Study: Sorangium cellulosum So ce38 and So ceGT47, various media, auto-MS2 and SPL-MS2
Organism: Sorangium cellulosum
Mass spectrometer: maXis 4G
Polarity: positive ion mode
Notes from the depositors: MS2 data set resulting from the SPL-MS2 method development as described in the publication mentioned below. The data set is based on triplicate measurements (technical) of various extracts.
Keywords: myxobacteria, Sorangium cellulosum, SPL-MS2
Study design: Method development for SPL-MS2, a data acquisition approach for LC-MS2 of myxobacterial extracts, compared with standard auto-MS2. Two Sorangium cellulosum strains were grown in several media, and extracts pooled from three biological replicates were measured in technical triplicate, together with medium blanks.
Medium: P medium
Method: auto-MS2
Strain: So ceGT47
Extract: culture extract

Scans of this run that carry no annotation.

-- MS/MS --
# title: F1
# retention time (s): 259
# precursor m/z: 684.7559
Peak m/z     I
171.115      0.072
197.128      0.100
213.088      0.057
213.122      0.073
213.160      0.043
215.141      0.092
216.143      0.049
217.116      0.053
230.114      1.000
231.116      0.078
243.134      0.609
244.097      0.056
244.137      0.104
268.167      0.045
274.141      0.050
299.171      0.051
314.169      0.041
328.168      0.042
329.184      0.092
341.184      0.058
356.218      0.456
357.221      0.168
357.252      0.045
416.276      0.054
427.289      0.069
429.199      0.045
439.298      0.053
455.285      0.193
456.284      0.050
525.762      0.052
654.358      0.044

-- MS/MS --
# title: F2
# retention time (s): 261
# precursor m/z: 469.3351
Peak m/z     I
154.084      0.072
169.133      0.114
171.114      0.083
171.145      0.070
175.208      0.070
181.096      0.065
197.129      0.323
199.109      0.080
199.146      0.063
202.119      0.068
212.104      0.078
213.123      1.000
214.126      0.215
230.114      0.459
231.119      0.095
243.125      0.066
266.112      0.063
280.164      0.075
287.135      0.068
295.143      0.110
296.196      0.483
297.198      0.069
298.177      0.144
311.169      0.066
313.148      0.092
331.160      0.326
332.167      0.077
337.147      0.085
355.151      0.071
367.268      0.077
369.251      0.064
395.265      0.097
397.245      0.125
430.226      0.116
443.261      0.080
449.241      0.063

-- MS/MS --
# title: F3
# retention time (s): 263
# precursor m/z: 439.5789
Peak m/z     I
167.117      0.017
183.149      0.112
184.153      0.018
195.112      0.061
211.144      0.166
212.148      0.014
213.123      0.013
215.138      0.041
229.155      0.771
230.158      0.098
231.159      0.020
233.165      0.014
326.207      1.000
327.210      0.167
328.213      0.033
384.213      0.013
417.223      0.014

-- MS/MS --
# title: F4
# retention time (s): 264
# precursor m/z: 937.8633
Peak m/z     I
213.124      0.088
214.126      0.032
230.114      0.052
296.198      0.094
298.177      0.068
314.171      0.032
331.163      0.080
369.251      0.048
395.264      0.130
396.270      0.051
397.243      0.054
422.207      0.033
426.232      0.038
428.211      0.040
430.229      0.087
496.312      0.069
497.317      0.035
509.275      0.037
527.281      0.104
528.279      0.039
529.296      0.041
589.277      0.047
598.356      0.061
607.374      0.044
608.333      0.122
624.373      0.055
626.349      0.255
627.349      0.105
679.405      0.032
697.430      0.032
707.408      0.273
708.404      0.144
725.417      1.000
726.419      0.369
727.422      0.100
935.532      0.057

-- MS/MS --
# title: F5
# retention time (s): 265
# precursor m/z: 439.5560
Peak m/z     I
182.080      0.013
183.149      0.134
184.153      0.023
195.114      0.026
211.144      0.196
212.147      0.018
213.124      0.028
229.104      0.014
229.155      0.638
230.158      0.099
233.165      0.044
261.156      0.012
326.208      1.000
327.210      0.182
328.213      0.015
329.149      0.028
340.207      0.013
413.774      0.013
430.245      0.015

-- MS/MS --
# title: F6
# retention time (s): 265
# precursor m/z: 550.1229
Peak m/z     I
157.134      0.057
185.130      0.065
214.117      0.061
226.154      0.098
228.137      0.060
229.154      0.122
230.151      0.069
254.149      0.133
269.162      0.070
270.183      0.059
271.139      0.056
287.171      0.085
311.172      0.108
326.207      0.158
327.207      0.077
341.713      0.066
355.712      0.077
382.243      0.057
391.250      0.290
391.750      0.219
394.210      0.064
395.209      0.057
400.252      0.074
405.247      0.166
405.749      0.065
412.214      0.069
443.265      0.096
448.762      0.066
449.261      0.098
457.768      1.000
458.268      0.489
458.769      0.253
478.259      0.090
503.314      0.105
528.346      0.066
540.310      0.119

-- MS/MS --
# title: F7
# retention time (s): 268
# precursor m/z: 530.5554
Peak m/z     I
169.099      0.043
169.135      0.034
171.114      0.041
213.123      0.071
217.133      0.735
218.136      0.113
221.882      0.044
244.131      0.066
245.106      0.048
245.128      1.000
246.129      0.114
263.140      0.403
264.143      0.106
268.165      0.340
269.167      0.051
273.159      0.069
302.157      0.039
316.165      0.094
344.197      0.043
345.204      0.037
355.716      0.036
360.190      0.554
361.193      0.131
387.238      0.113
388.241      0.049
415.232      0.053
431.226      0.131
432.229      0.036
449.209      0.033
474.250      0.043
474.749      0.062

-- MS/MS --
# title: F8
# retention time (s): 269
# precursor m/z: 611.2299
Peak m/z     I
181.098      0.201
197.130      0.141
226.156      0.268
227.103      1.000
228.106      0.226
245.096      0.365
255.111      0.206
283.106      0.182
300.134      0.144
326.170      0.255
328.164      0.347
349.686      0.165
357.685      0.271
368.223      0.167
389.218      0.191
392.164      0.660
393.166      0.141
393.221      0.217
407.218      0.253
407.720      0.175
425.219      0.237
439.217      0.480
439.719      0.183
440.218      0.216
442.754      0.202
474.753      0.354
475.254      0.172
488.749      0.226
489.245      0.178
508.254      0.143
521.274      0.295
521.776      0.198
539.271      0.227
553.270      0.354
553.773      0.149
554.274      0.148

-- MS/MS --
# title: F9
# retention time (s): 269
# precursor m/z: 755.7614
Peak m/z     I
184.108      0.040
203.066      0.029
212.103      0.464
213.107      0.040
229.155      0.601
230.158      0.041
264.134      0.028
292.128      0.031
300.119      0.028
309.149      0.039
316.149      0.129
325.187      0.039
343.196      0.078
354.162      0.044
377.218      0.031
385.205      0.033
397.133      0.030
413.202      0.081
414.204      0.035
422.238      0.028
423.222      0.059
440.250      1.000
441.251      0.234
442.254      0.044
444.244      0.045
482.223      0.051
510.218      0.061
527.244      0.122
528.248      0.065
553.272      0.046
553.332      0.058
610.801      0.037
611.303      0.045
624.296      0.041
738.367      0.060
739.361      0.032

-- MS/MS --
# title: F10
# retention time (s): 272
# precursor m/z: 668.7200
Peak m/z     I
184.108      0.054
195.074      0.040
201.124      0.073
212.103      0.632
213.107      0.075
229.120      0.067
229.155      0.990
230.158      0.149
264.134      0.042
265.137      0.029
267.135      0.021
292.131      0.040
308.158      0.022
309.152      0.087
310.150      0.024
325.185      0.023
326.171      0.157
327.170      0.030
343.197      0.143
344.198      0.051
354.164      0.022
377.219      0.042
394.241      0.024
395.192      0.036
422.239      0.025
423.224      0.080
424.184      0.022
424.225      0.022
440.212      0.076
440.249      1.000
441.253      0.257
442.254      0.039
445.227      0.048
538.247      0.024
564.297      0.025
651.331      0.045

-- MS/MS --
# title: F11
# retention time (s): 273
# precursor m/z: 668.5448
Peak m/z     I
184.109      0.052
195.076      0.053
201.124      0.084
212.103      0.556
213.106      0.092
229.117      0.055
229.155      0.935
230.158      0.172
264.133      0.049
309.146      0.051
326.171      0.141
327.171      0.053
343.198      0.161
355.215      0.053
395.229      0.043
423.223      0.104
424.226      0.040
430.244      0.051
440.214      0.068
440.249      1.000
441.251      0.264
442.256      0.039
445.224      0.045
469.262      0.038
473.280      0.049
489.262      0.038
504.300      0.050
512.788      0.039
523.267      0.045
538.249      0.049
546.294      0.043
547.779      0.048
560.268      0.039
601.808      0.043
610.802      0.041
651.332      0.062

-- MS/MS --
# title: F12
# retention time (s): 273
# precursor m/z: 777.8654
Peak m/z     I
212.105      0.043
226.155      0.055
229.155      0.071
235.108      0.088
254.149      0.149
277.152      0.054
282.177      0.046
301.200      0.042
311.171      0.131
314.170      0.058
326.207      0.088
329.183      0.046
340.161      0.064
348.192      0.091
366.210      0.047
371.190      0.176
430.229      1.000
431.231      0.163
440.249      0.169
453.244      0.065
454.247      0.054
488.246      0.074
500.267      0.052
503.289      0.050
543.312      0.131
573.335      0.061
601.330      0.180
616.298      0.058
627.325      0.044
643.316      0.047
644.799      0.056
658.355      0.050
668.357      0.050
759.400      0.045
774.474      0.054
775.382      0.054

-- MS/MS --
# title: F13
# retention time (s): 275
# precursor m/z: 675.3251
Peak m/z     I
185.092      0.191
195.077      0.218
196.060      0.931
213.088      0.271
217.133      0.399
226.155      0.524
227.103      1.000
245.127      0.318
259.074      0.542
277.085      0.952
278.088      0.202
310.140      0.168
326.172      0.357
361.223      0.179
389.217      0.336
390.222      0.245
417.910      0.169
441.232      0.474
442.238      0.174
465.757      0.159
470.274      0.193
479.753      0.250
489.231      0.162
503.737      0.272
537.282      0.191
541.814      0.305
555.780      0.231
556.285      0.234
585.336      0.235
604.299      0.270
605.336      0.172
615.325      0.155
617.797      0.160
633.338      0.585
634.342      0.187
675.325      0.558

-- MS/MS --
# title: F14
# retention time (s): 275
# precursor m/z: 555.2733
Peak m/z     I
183.150      0.049
195.114      0.027
200.140      0.160
201.141      0.016
211.143      0.052
213.123      0.022
217.134      0.045
228.135      0.077
229.155      0.359
230.158      0.084
235.106      0.016
245.128      0.050
249.096      0.021
261.160      0.017
262.117      0.027
263.103      0.019
284.135      0.068
285.138      0.015
310.211      0.025
318.150      0.016
319.161      0.040
325.186      0.036
326.207      1.000
327.210      0.228
328.213      0.044
344.182      0.020
358.212      0.027
385.183      0.018
449.277      0.016
480.215      0.025
482.238      0.087
482.750      0.029
483.243      0.018
508.215      0.024
529.294      0.047
530.298      0.024

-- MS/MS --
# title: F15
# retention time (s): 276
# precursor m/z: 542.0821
Peak m/z     I
183.113      0.176
186.124      0.150
200.140      0.278
203.118      0.108
211.109      0.157
228.134      0.740
229.139      0.130
230.077      0.108
231.169      0.156
251.121      0.296
252.123      0.063
279.115      0.120
283.177      1.000
284.179      0.096
299.208      0.062
326.206      0.109
327.128      0.065
327.200      0.063
341.217      0.089
343.161      0.103
346.179      0.064
346.680      0.062
359.264      0.106
368.265      0.062
378.250      0.140
393.211      0.115
396.259      0.420
397.262      0.093
398.203      0.176
416.285      0.090
440.176      0.064
457.203      0.080
495.221      0.067
511.286      0.082
513.337      0.565
514.341      0.166

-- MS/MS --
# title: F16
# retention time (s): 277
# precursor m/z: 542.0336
Peak m/z     I
183.114      0.126
186.124      0.116
200.140      0.251
203.118      0.225
204.120      0.070
211.108      0.153
213.088      0.095
217.117      0.108
228.134      0.750
229.136      0.078
231.170      0.145
251.122      0.462
252.126      0.091
279.116      0.191
283.177      1.000
284.180      0.111
303.144      0.068
327.204      0.087
341.216      0.083
343.161      0.143
346.181      0.187
346.679      0.145
378.249      0.079
393.212      0.105
396.258      0.295
397.265      0.077
398.202      0.165
400.195      0.095
423.151      0.068
483.265      0.087
511.285      0.075
513.338      0.365
514.340      0.147
524.343      0.297
525.346      0.074

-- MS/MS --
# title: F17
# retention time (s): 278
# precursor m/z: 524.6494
Peak m/z     I
169.134      0.360
170.137      0.042
183.149      0.020
185.166      0.174
186.168      0.025
197.129      1.000
198.132      0.127
199.134      0.013
211.144      0.083
212.147      0.012
213.160      0.382
214.164      0.060
215.139      0.106
216.144      0.010
282.217      0.017
296.197      0.036
297.199      0.011
310.212      0.521
311.215      0.106
312.192      0.628
313.195      0.127
314.197      0.014
381.285      0.061
382.288      0.015
409.280      0.073
410.284      0.027
425.275      0.075
426.276      0.023

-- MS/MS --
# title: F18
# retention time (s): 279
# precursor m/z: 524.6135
Peak m/z     I
169.134      0.363
170.136      0.039
185.165      0.170
186.169      0.030
197.129      1.000
198.132      0.116
199.135      0.013
211.145      0.060
212.148      0.013
213.160      0.387
214.164      0.046
215.139      0.096
216.142      0.014
217.135      0.012
233.130      0.014
245.130      0.016
261.124      0.026
267.207      0.013
282.216      0.019
296.196      0.040
310.212      0.537
311.215      0.109
312.192      0.679
313.194      0.107
314.197      0.023
381.286      0.070
382.288      0.013
408.189      0.011
409.281      0.099
410.282      0.020
425.274      0.084
426.276      0.025

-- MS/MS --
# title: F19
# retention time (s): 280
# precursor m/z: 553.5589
Peak m/z     I
183.113      0.015
187.111      0.014
195.114      0.013
197.129      0.034
200.139      0.114
201.142      0.019
211.144      0.013
213.123      0.026
213.160      0.012
215.101      0.014
215.137      0.010
228.135      0.082
229.155      0.306
230.158      0.023
242.189      0.011
261.123      0.012
262.120      0.013
263.103      0.013
283.174      0.014
308.197      0.020
309.198      0.011
310.213      0.033
311.213      0.015
312.194      0.038
319.162      0.018
325.185      0.035
326.147      0.019
326.207      1.000
327.210      0.207
328.213      0.022
343.196      0.015
409.282      0.012
410.286      0.011
432.242      0.017
449.279      0.015
529.294      0.028

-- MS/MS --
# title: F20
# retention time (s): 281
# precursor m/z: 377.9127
Peak m/z     I
147.112      0.078
187.107      0.217
215.104      0.064
217.098      0.108
219.149      1.000
220.152      0.156
228.171      0.063
229.154      0.119
235.108      0.429
236.109      0.092
246.181      0.795
247.145      0.285
247.184      0.123
263.102      0.566
263.137      0.097
264.105      0.131
343.195      0.081
344.179      0.059
361.207      0.353
362.171      0.367
362.211      0.047
363.173      0.141

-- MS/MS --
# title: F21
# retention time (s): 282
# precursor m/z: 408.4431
Peak m/z     I
166.086      0.255
167.090      0.039
180.102      0.036
186.090      0.082
197.129      0.108
198.114      0.112
215.143      0.026
225.123      0.181
226.126      0.060
232.097      0.117
233.163      0.031
242.185      0.035
243.093      0.031
243.134      1.000
244.139      0.080
246.181      0.027
247.143      0.025
249.160      0.026
261.144      0.027
279.170      0.545
280.174      0.047
345.181      0.127
346.179      0.059
362.171      0.036
390.203      0.065
391.186      0.129
392.185      0.030

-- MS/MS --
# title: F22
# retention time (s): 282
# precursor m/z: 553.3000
Peak m/z     I
169.095      0.015
171.112      0.012
183.113      0.020
195.113      0.024
200.139      0.148
211.141      0.015
213.123      0.029
217.135      0.012
228.134      0.063
229.155      0.421
230.158      0.074
231.159      0.012
239.137      0.015
246.182      0.014
263.103      0.014
266.148      0.014
312.193      0.013
319.158      0.011
325.187      0.049
326.207      1.000
327.209      0.202
328.212      0.040
377.147      0.012
509.276      0.011
516.305      0.011
529.296      0.016
530.298      0.014

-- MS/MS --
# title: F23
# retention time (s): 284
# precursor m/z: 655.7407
Peak m/z     I
201.106      0.326
224.103      0.090
229.100      0.440
233.165      0.088
251.106      0.195
276.171      0.310
288.137      0.165
299.135      0.283
330.148      0.306
348.158      1.000
349.161      0.197
384.223      0.185
389.200      0.108
407.209      0.298
408.209      0.089
412.218      0.188
413.217      0.093
441.244      0.091
469.240      0.117
472.736      0.169
473.235      0.128
474.199      0.085
481.741      0.130
482.241      0.095
515.263      0.113
516.268      0.104
521.262      0.142
530.267      0.158
530.769      0.174
538.262      0.230
543.258      0.096
556.271      0.222
557.788      0.156
558.289      0.115
646.311      0.095
646.817      0.089

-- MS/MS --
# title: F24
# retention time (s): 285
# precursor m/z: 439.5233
Peak m/z     I
183.150      0.399
184.152      0.040
211.145      1.000
212.148      0.112
229.155      0.155
230.158      0.018
255.171      0.014
296.233      0.016
306.217      0.012
324.228      0.144
325.230      0.028
326.207      0.171
327.210      0.025

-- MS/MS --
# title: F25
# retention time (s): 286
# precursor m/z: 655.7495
Peak m/z     I
201.106      0.304
211.144      0.317
224.100      0.083
229.100      0.238
229.157      0.112
251.105      0.117
276.170      0.336
299.134      0.205
324.229      0.091
326.206      0.186
330.148      0.157
348.158      1.000
349.162      0.155
373.152      0.089
384.223      0.159
407.210      0.317
412.220      0.161
430.176      0.078
435.194      0.084
439.289      0.079
459.232      0.143
467.745      0.093
469.238      0.096
472.735      0.136
473.238      0.087
481.740      0.110
500.750      0.086
521.260      0.159
530.268      0.108
530.761      0.100
538.260      0.120
543.256      0.094
549.277      0.092
556.271      0.151
557.787      0.134
558.285      0.101

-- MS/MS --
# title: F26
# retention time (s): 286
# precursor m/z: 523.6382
Peak m/z     I
169.134      0.047
183.149      0.040
197.130      0.069
211.144      0.114
213.158      0.051
215.139      0.186
217.134      0.665
218.138      0.107
225.123      0.072
229.155      0.050
231.113      0.041
233.129      0.611
234.132      0.205
235.135      0.050
242.149      0.048
244.094      0.043
245.129      0.643
246.131      0.077
261.124      1.000
262.127      0.204
263.139      0.681
264.143      0.083
270.110      0.047
284.161      0.040
299.169      0.049
302.146      0.046
310.212      0.060
312.191      0.055
352.197      0.151
360.192      0.391
361.195      0.105
398.217      0.051
408.190      0.272
409.196      0.086
460.236      0.040
521.765      0.041

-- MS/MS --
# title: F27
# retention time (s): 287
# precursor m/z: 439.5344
Peak m/z     I
183.150      0.490
184.152      0.055
185.156      0.015
211.145      1.000
212.147      0.107
213.151      0.017
229.155      0.219
230.158      0.032
255.170      0.025
296.233      0.023
324.228      0.168
325.231      0.044
326.207      0.202
327.210      0.036
328.223      0.013
342.238      0.020

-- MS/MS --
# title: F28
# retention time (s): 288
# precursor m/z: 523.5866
Peak m/z     I
156.078      0.115
169.135      0.084
183.148      0.090
197.129      0.142
211.144      0.424
212.148      0.096
215.140      0.245
217.134      0.580
218.136      0.067
225.124      0.111
229.152      0.079
233.128      0.497
234.132      0.112
242.149      0.156
245.129      0.588
246.132      0.198
255.144      0.146
261.123      1.000
262.126      0.177
263.138      0.451
264.141      0.128
299.171      0.301
310.213      0.093
312.191      0.074
324.228      0.165
326.208      0.090
334.185      0.070
337.185      0.073
352.197      0.438
353.199      0.103
360.192      0.263
361.194      0.067
408.190      0.287
409.195      0.097
439.291      0.077
508.287      0.115

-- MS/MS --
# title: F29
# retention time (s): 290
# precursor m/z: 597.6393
Peak m/z     I
169.098      0.062
183.150      0.233
199.181      0.114
203.139      0.109
204.143      0.048
211.144      0.316
213.126      0.060
215.141      0.054
217.133      0.064
226.118      0.055
227.176      0.167
228.178      0.053
229.155      0.061
244.129      0.093
268.168      0.045
282.179      0.165
283.183      0.090
298.209      0.106
299.217      0.062
300.191      1.000
301.195      0.190
302.154      0.049
314.169      0.046
324.229      0.047
352.182      0.046
371.228      0.350
372.233      0.130
374.206      0.070
395.266      0.046
440.244      0.047
469.558      0.045
503.248      0.046
524.260      0.045
545.301      0.046
551.279      0.046
587.319      0.045

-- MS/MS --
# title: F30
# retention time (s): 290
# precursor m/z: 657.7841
Peak m/z     I
159.077      0.097
182.081      0.169
187.145      0.077
205.098      0.307
206.099      0.116
215.140      0.294
239.103      0.402
254.150      0.203
272.160      0.285
273.160      0.141
306.144      0.117
311.172      0.103
318.181      0.593
319.182      0.184
329.180      0.119
340.150      1.000
341.152      0.177
344.180      0.104
345.155      0.077
363.164      0.138
373.223      0.110
375.203      0.102
391.231      0.098
401.217      0.309
402.219      0.093
419.228      0.542
420.230      0.144
430.245      0.078
435.221      0.130
448.253      0.193
453.232      0.145
458.238      0.142
476.249      0.282
492.243      0.120
639.311      0.206
640.314      0.080
